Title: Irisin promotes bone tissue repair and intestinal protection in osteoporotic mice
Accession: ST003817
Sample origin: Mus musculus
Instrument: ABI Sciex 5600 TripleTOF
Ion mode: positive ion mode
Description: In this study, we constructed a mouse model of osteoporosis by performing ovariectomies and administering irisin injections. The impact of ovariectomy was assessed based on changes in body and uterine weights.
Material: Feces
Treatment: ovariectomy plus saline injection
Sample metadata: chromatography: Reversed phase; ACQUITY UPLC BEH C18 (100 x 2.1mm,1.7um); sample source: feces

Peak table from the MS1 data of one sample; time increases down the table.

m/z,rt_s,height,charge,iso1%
525.2886,171,1.9e6,-,-
541.2629,171,1.6e6,-,-
439.1866,172,1.9e6,-,-
427.2082,172,1.9e6,-,-
373.2336,172,1.8e6,-,-
111.1171,172,6.2e6,-,-
121.1014,172,3.6e6,-,-
149.1325,172,2.4e6,-,-
313.1185,172,2.2e6,-,-
342.2390,172,2.2e6,-,-
170.1177,172,2.1e6,-,-
93.0703,172,1.9e6,-,-
236.2011,172,1.5e6,-,-
380.2184,173,9.9e6,1,18
177.1275,173,4.7e6,-,-
243.1705,173,2.2e6,-,-
436.2232,173,1.9e6,-,-
317.2071,173,1.3e6,-,-
512.2034,173,1.1e6,-,-
169.1700,173,1.1e6,-,-
356.2183,173,1.0e6,-,-
372.2224,173,1.0e6,-,-
311.1970,173,9.8e5,-,-
184.0970,174,4.8e6,-,-
301.1550,174,4.1e6,1,24
363.1553,174,3.0e6,-,-
208.1698,174,2.3e6,-,-
335.1605,174,2.2e6,-,-
257.1860,174,1.3e6,-,-
265.1550,174,1.1e7,1,15
251.1756,174,9.4e6,1,15
275.1391,174,3.7e6,-,-
214.0475,174,3.6e6,-,-
128.1071,174,2.1e6,-,-
165.5418,174,2.0e6,-,-
302.1235,174,1.7e6,-,-
148.5476,174,1.6e6,-,-
147.1168,174,1.5e6,-,-
304.1658,174,1.2e6,-,-
211.0390,174,1.1e6,-,-
